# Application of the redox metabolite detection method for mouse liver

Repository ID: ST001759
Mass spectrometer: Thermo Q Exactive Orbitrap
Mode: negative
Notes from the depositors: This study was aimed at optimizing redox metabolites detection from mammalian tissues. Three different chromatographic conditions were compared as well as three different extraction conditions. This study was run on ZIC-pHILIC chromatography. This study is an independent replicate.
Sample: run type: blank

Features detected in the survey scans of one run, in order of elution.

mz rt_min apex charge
624.971 12.43 6.8e4 -
279.127 12.43 4.5e4 -
296.617 12.43 4.4e4 -
281.143 12.43 4.3e4 -
297.883 12.43 3.3e4 -
264.925 12.43 2.8e4 -
183.139 12.43 2.6e4 -
124.040 12.43 2.4e4 -
494.258 12.43 2.4e4 -
280.983 12.43 2.3e4 -
163.015 12.43 2.2e4 -
510.253 12.43 2.2e4 -
310.973 12.43 2.0e4 -
206.163 12.43 1.6e4 -
207.012 12.47 4.2e4 -
163.076 12.47 2.6e4 -
98.972 12.47 2.3e4 -
161.046 12.47 2.2e4 -
123.009 12.47 2.1e4 -
225.186 12.47 2.0e4 -
322.862 12.47 1.9e4 -
309.174 12.51 8.0e4 -
99.009 12.51 7.9e4 -
224.906 12.51 6.0e4 -
240.871 12.51 5.6e4 -
272.883 12.51 3.7e4 -
284.267 12.51 3.6e4 -
187.061 12.51 3.6e4 -
242.176 12.51 2.6e4 -
167.071 12.51 2.5e4 -
119.050 12.51 2.4e4 -
258.882 12.51 2.3e4 -
139.040 12.51 2.0e4 -
239.871 12.51 1.8e4 -
173.118 12.54 3.3e4 -
172.917 12.54 2.9e4 -
197.082 12.54 2.4e4 -
138.942 12.54 2.2e4 -
175.025 12.54 1.8e4 -
168.030 12.54 1.8e4 -
109.029 12.54 1.7e4 -
312.902 12.54 1.6e4 -
424.982 12.56 7.4e4 -
496.274 12.56 5.0e4 -
324.988 12.56 4.2e4 -
306.985 12.58 9.4e4 -
295.885 12.58 6.6e4 -
140.981 12.58 5.5e4 -
297.883 12.58 4.4e4 -
257.981 12.58 3.7e4 -
165.031 12.58 3.4e4 -
125.900 12.58 2.9e4 -
233.020 12.58 2.7e4 -
255.901 12.58 2.5e4 -
362.993 12.58 2.4e4 -
144.992 12.58 1.9e4 -
120.045 12.58 1.8e4 -
130.095 12.58 1.7e4 -
268.924 12.58 1.7e4 -
211.145 12.58 1.7e4 -
235.904 12.62 3.2e4 -
239.129 12.62 2.0e4 -
198.004 12.62 2.0e4 -
224.083 12.65 6.2e4 -
83.014 12.65 2.7e4 -
128.997 12.65 2.0e4 -
191.108 12.65 1.8e4 -
172.106 12.65 1.8e4 -
156.954 12.65 1.7e4 -
97.029 12.65 1.6e4 -
213.143 12.69 2.5e4 -
181.087 12.69 2.2e4 -
179.035 12.69 1.8e4 -
192.103 12.69 1.8e4 -
133.014 12.69 1.6e4 -
233.020 12.72 2.0e4 -
252.892 12.72 2.0e4 -
90.934 12.72 2.0e4 -
181.025 12.72 1.7e4 -
194.952 12.72 1.6e4 -
221.155 12.76 2.3e4 -
109.029 12.76 1.6e4 -
199.134 12.80 3.5e4 -
177.040 12.80 3.2e4 -
86.025 12.80 2.5e4 -
123.045 12.80 2.2e4 -
94.030 12.80 1.7e4 -
624.972 12.83 8.1e4 -
96.977 12.83 6.7e4 -
139.015 12.83 1.8e4 -
280.983 12.83 1.8e4 -
167.108 12.83 1.7e4 -
221.182 12.87 3.5e4 -
107.934 12.87 2.1e4 -
179.989 12.87 1.9e4 -
238.870 12.91 3.3e4 -
125.097 12.91 3.2e4 -
182.989 12.91 2.5e4 -
240.888 12.91 2.1e4 -
162.893 12.91 1.9e4 -
